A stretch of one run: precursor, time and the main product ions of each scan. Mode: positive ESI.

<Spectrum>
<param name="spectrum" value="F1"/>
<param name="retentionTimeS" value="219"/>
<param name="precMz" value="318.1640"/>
<peak_mz>189.0425 294.1494 318.1672</peak_mz>
<intensity>0.888 1.000 0.962</intensity>
</Spectrum>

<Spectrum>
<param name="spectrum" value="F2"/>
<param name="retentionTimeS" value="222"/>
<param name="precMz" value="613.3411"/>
<peak_mz>613.3386</peak_mz>
<intensity>1.000</intensity>
</Spectrum>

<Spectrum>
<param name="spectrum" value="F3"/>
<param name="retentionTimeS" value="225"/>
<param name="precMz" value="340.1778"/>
<peak_mz>340.1733</peak_mz>
<intensity>1.000</intensity>
</Spectrum>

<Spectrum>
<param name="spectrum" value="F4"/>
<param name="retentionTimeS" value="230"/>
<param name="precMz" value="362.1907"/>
<peak_mz>177.1103 206.9288 359.1853 359.6826 360.6815 362.1879</peak_mz>
<intensity>0.089 0.099 0.089 0.075 0.081 1.000</intensity>
</Spectrum>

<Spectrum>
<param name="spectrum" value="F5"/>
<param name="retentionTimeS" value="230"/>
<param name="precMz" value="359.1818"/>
<peak_mz>115.0387 143.0904 145.0486 159.0642 161.0645 183.0713 196.0763 202.1082 207.0509 216.1224 218.0957 233.0690 240.1054 337.1693 359.1823</peak_mz>
<intensity>0.191 0.200 0.435 0.279 0.320 0.275 0.207 0.482 0.390 1.000 0.275 0.487 0.198 0.228 0.766</intensity>
</Spectrum>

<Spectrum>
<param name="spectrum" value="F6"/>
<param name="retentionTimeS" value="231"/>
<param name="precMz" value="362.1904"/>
<peak_mz>361.2162 362.1870 362.2229 362.6845</peak_mz>
<intensity>1.000 0.387 0.333 0.231</intensity>
</Spectrum>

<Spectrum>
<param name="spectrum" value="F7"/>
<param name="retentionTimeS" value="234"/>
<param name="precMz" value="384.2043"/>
<peak_mz>177.1104 381.6967 382.1977 384.2032</peak_mz>
<intensity>0.052 0.071 0.086 1.000</intensity>
</Spectrum>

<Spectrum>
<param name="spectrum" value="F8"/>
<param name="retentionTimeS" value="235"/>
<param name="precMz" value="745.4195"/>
<peak_mz>745.4185</peak_mz>
<intensity>1.000</intensity>
</Spectrum>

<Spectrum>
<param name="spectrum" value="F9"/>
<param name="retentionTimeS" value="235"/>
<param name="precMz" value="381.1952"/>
<peak_mz>100.9942 133.0860 145.0190 174.0677 177.1140 189.0418 227.0563 233.0673 240.1132 245.0691 303.1088 359.1768 359.6777 381.1948</peak_mz>
<intensity>0.289 0.418 0.257 0.185 0.224 0.359 0.295 0.430 0.445 0.255 0.250 0.284 0.224 1.000</intensity>
</Spectrum>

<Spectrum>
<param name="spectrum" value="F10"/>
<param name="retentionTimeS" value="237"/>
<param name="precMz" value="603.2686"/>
<peak_mz>153.0195 209.0467 227.0581 228.0609 229.0743 245.0682 246.0727 247.0711 263.0790 264.0847 397.1526 415.1627 416.1667 417.1663 433.1721 434.1783</peak_mz>
<intensity>0.019 0.037 0.575 0.054 0.016 0.526 0.078 0.020 0.280 0.045 0.029 1.000 0.204 0.047 0.041 0.014</intensity>
</Spectrum>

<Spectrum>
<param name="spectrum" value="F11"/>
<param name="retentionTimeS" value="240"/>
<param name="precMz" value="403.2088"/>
<peak_mz>189.0417 196.0836 218.0995 233.0685 240.1060 245.0718 277.1004 403.2072</peak_mz>
<intensity>0.327 0.315 0.659 0.516 0.499 0.387 0.396 1.000</intensity>
</Spectrum>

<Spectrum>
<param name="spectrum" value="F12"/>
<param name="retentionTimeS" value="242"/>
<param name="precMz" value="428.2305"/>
<peak_mz>233.0678 425.2196 425.7203 428.2291</peak_mz>
<intensity>0.042 0.064 0.054 1.000</intensity>
</Spectrum>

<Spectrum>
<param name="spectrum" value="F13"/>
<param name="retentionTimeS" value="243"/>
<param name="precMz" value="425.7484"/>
<peak_mz>133.0838 144.0751 177.1112 202.1071 218.1038 240.1072 251.0809 277.0883 321.1221 403.2113 424.2225</peak_mz>
<intensity>1.000 0.671 0.810 0.740 0.829 0.905 0.969 0.690 0.785 0.810 0.816</intensity>
</Spectrum>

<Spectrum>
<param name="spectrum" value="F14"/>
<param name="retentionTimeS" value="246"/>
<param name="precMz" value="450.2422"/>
<peak_mz>133.0844 218.0982 447.2316 447.7384 448.2284 450.2423</peak_mz>
<intensity>0.049 0.035 0.048 0.073 0.038 1.000</intensity>
</Spectrum>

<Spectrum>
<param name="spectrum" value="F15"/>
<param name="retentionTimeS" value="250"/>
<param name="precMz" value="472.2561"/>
<peak_mz>144.0753 233.0623 469.2526 469.7489 472.2542</peak_mz>
<intensity>0.035 0.036 0.035 0.073 1.000</intensity>
</Spectrum>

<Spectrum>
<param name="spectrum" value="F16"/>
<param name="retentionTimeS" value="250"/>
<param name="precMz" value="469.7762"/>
<peak_mz>177.1126 207.0540 218.0984</peak_mz>
<intensity>0.553 0.609 1.000</intensity>
</Spectrum>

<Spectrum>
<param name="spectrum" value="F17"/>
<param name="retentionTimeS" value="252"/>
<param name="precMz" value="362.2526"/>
<peak_mz>97.0686 109.1009 135.1163 153.1276 155.0680 173.0789 243.1578 244.1596 245.1653 362.2500</peak_mz>
<intensity>0.030 0.025 0.095 0.045 0.036 0.031 1.000 0.168 0.035 0.111</intensity>
</Spectrum>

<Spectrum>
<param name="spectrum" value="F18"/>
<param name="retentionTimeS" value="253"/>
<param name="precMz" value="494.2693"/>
<peak_mz>188.1011 233.0658 240.1147 491.2575 491.7564 494.2694</peak_mz>
<intensity>0.033 0.038 0.030 0.068 0.030 1.000</intensity>
</Spectrum>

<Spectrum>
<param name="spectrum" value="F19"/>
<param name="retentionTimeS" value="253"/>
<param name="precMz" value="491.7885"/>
<peak_mz>133.0859</peak_mz>
<intensity>1.000</intensity>
</Spectrum>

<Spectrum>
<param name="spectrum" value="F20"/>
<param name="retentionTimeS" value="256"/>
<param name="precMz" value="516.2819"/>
<peak_mz>166.0858 177.1127 513.2686 513.7780 516.2817</peak_mz>
<intensity>0.035 0.037 0.053 0.047 1.000</intensity>
</Spectrum>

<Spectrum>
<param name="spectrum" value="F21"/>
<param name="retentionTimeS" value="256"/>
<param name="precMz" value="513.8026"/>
<peak_mz>133.0851 144.0799 177.1119</peak_mz>
<intensity>0.988 0.708 1.000</intensity>
</Spectrum>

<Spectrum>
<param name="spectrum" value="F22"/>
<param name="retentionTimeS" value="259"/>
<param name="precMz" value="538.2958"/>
<peak_mz>133.0831 535.7848 538.2949</peak_mz>
<intensity>0.076 0.098 1.000</intensity>
</Spectrum>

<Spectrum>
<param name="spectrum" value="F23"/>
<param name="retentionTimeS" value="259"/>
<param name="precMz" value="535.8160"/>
<peak_mz>133.0838</peak_mz>
<intensity>1.000</intensity>
</Spectrum>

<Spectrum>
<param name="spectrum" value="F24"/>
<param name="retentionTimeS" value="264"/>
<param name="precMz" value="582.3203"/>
<peak_mz>133.0856 144.0761 579.8143 582.3205</peak_mz>
<intensity>0.084 0.075 0.065 1.000</intensity>
</Spectrum>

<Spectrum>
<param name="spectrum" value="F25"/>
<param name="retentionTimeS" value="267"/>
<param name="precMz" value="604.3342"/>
<peak_mz>166.0846 188.0965 604.3355</peak_mz>
<intensity>0.055 0.047 1.000</intensity>
</Spectrum>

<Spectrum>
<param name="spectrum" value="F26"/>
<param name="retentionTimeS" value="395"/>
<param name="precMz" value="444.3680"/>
<peak_mz>95.0843 97.0982 99.0439 105.0701 107.0854 109.1006 119.0844 121.1011 123.1169 125.0593 133.1015 135.1162 147.1211 161.1305 163.1414 167.1396 175.1472 245.2249 263.2342 264.2386 307.2613 308.2650 309.2708 323.2547 325.2734 326.2726 444.3649</peak_mz>
<intensity>0.060 0.031 0.225 0.072 0.080 0.129 0.059 0.047 0.034 0.037 0.080 0.067 0.037 0.056 0.066 0.044 0.037 0.197 0.110 0.049 1.000 0.215 0.073 0.034 0.167 0.052 0.466</intensity>
</Spectrum>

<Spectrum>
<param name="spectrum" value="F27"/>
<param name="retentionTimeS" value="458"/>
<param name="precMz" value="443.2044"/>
<peak_mz>142.9377 195.0607 363.2446 364.2429 401.1646 443.2023</peak_mz>
<intensity>0.239 0.074 0.092 0.054 0.049 1.000</intensity>
</Spectrum>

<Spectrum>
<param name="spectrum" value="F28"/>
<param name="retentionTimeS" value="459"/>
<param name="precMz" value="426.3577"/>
<peak_mz>95.0857 109.1015 123.1177 133.0978 307.2604 308.2636 309.2658 381.1899 419.1796 426.3547</peak_mz>
<intensity>0.060 0.065 0.057 0.068 1.000 0.342 0.057 0.057 0.056 0.161</intensity>
</Spectrum>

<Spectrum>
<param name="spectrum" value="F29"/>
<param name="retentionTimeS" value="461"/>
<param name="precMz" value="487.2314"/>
<peak_mz>142.9378 313.2742 365.1472 366.1536 367.2716 368.2743 383.1527 384.1576 401.1642 402.1619 407.2726 419.1750 420.1787 421.1773 437.1857 487.2283</peak_mz>
<intensity>0.107 0.063 0.351 0.061 0.065 0.067 0.411 0.097 0.382 0.073 0.086 0.636 0.158 0.053 0.261 1.000</intensity>
</Spectrum>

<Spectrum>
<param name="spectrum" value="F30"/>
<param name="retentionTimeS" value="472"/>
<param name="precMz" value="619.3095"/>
<peak_mz>499.3564 539.3439 617.3692 619.3058</peak_mz>
<intensity>0.101 0.042 0.052 1.000</intensity>
</Spectrum>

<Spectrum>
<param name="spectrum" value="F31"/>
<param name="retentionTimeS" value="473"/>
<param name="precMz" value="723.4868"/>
<peak_mz>723.4838</peak_mz>
<intensity>1.000</intensity>
</Spectrum>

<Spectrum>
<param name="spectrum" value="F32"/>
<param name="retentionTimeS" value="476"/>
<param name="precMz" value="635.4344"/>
<peak_mz>635.4335 635.9029</peak_mz>
<intensity>1.000 0.056</intensity>
</Spectrum>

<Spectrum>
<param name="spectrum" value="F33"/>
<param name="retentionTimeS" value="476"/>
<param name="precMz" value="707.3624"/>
<peak_mz>705.9258 707.3623</peak_mz>
<intensity>0.048 1.000</intensity>
</Spectrum>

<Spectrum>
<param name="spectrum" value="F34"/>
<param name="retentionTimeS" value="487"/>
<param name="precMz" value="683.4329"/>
<peak_mz>597.3248 683.4341</peak_mz>
<intensity>0.034 1.000</intensity>
</Spectrum>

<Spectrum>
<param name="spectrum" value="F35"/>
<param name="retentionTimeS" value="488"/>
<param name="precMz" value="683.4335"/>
<peak_mz>683.4326</peak_mz>
<intensity>1.000</intensity>
</Spectrum>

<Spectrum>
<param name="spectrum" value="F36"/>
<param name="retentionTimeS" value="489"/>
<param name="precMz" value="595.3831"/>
<peak_mz>509.2693 595.3808</peak_mz>
<intensity>0.044 1.000</intensity>
</Spectrum>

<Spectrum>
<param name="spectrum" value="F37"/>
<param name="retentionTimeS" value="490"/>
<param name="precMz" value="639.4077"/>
<peak_mz>199.0921 639.4078</peak_mz>
<intensity>0.019 1.000</intensity>
</Spectrum>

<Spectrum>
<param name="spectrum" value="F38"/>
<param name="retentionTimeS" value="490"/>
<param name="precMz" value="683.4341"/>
<peak_mz>683.4324</peak_mz>
<intensity>1.000</intensity>
</Spectrum>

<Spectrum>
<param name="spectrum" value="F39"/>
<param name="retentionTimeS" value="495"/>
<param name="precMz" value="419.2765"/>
<peak_mz>127.0349 293.1327 297.2740 298.2813 416.3669 419.2749</peak_mz>
<intensity>0.040 0.103 0.162 0.189 0.045 1.000</intensity>
</Spectrum>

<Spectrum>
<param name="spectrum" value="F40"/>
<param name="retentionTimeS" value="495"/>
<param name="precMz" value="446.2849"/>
<peak_mz>377.2112 443.2718 443.7764 446.2839</peak_mz>
<intensity>0.119 0.098 0.126 1.000</intensity>
</Spectrum>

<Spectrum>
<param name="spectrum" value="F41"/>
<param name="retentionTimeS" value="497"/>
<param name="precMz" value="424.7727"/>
<peak_mz>95.0849 107.0866 121.1039 309.2762 310.2824 339.2144 357.2316 385.1747 424.7721</peak_mz>
<intensity>0.017 0.028 0.021 1.000 0.031 0.024 0.028 0.046 0.056</intensity>
</Spectrum>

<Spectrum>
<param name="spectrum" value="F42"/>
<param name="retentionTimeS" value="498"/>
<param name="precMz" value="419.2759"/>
<peak_mz>297.2770 298.2810 299.2802 315.2178 415.1883 419.2748</peak_mz>
<intensity>0.322 0.153 0.055 0.069 0.049 1.000</intensity>
</Spectrum>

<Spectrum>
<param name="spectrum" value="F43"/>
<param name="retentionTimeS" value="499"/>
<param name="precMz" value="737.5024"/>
<peak_mz>737.5004</peak_mz>
<intensity>1.000</intensity>
</Spectrum>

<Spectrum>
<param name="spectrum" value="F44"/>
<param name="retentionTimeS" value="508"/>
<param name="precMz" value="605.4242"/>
<peak_mz>385.1710 605.4209</peak_mz>
<intensity>0.070 1.000</intensity>
</Spectrum>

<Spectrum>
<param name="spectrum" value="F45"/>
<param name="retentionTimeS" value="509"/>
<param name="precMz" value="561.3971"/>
<peak_mz>561.3956</peak_mz>
<intensity>1.000</intensity>
</Spectrum>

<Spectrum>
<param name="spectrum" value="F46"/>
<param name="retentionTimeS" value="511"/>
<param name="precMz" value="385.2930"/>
<peak_mz>297.2781 298.2805 324.3255 327.2934 385.2922</peak_mz>
<intensity>0.358 0.073 0.019 0.010 1.000</intensity>
</Spectrum>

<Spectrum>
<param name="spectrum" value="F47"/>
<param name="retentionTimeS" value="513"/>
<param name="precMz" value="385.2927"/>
<peak_mz>97.1008 109.1016 297.2773 298.2803 299.2860 324.3244 325.3203 328.2774 383.3169 385.2912</peak_mz>
<intensity>0.020 0.012 1.000 0.189 0.020 0.031 0.016 0.013 0.014 0.922</intensity>
</Spectrum>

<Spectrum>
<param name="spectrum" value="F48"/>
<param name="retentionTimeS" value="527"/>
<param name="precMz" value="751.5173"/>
<peak_mz>751.5147</peak_mz>
<intensity>1.000</intensity>
</Spectrum>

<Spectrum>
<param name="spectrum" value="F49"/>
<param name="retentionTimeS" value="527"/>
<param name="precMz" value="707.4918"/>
<peak_mz>707.4902</peak_mz>
<intensity>1.000</intensity>
</Spectrum>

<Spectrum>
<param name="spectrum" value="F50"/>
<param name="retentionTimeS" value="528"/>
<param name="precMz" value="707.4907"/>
<peak_mz>707.4894</peak_mz>
<intensity>1.000</intensity>
</Spectrum>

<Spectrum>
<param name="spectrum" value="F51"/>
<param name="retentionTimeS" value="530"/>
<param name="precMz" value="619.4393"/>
<peak_mz>619.4366</peak_mz>
<intensity>1.000</intensity>
</Spectrum>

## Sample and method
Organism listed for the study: Homo sapiens
MS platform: maXis
Material: child mattress dust
Health: no asthma
Dataset: Mattress Dust
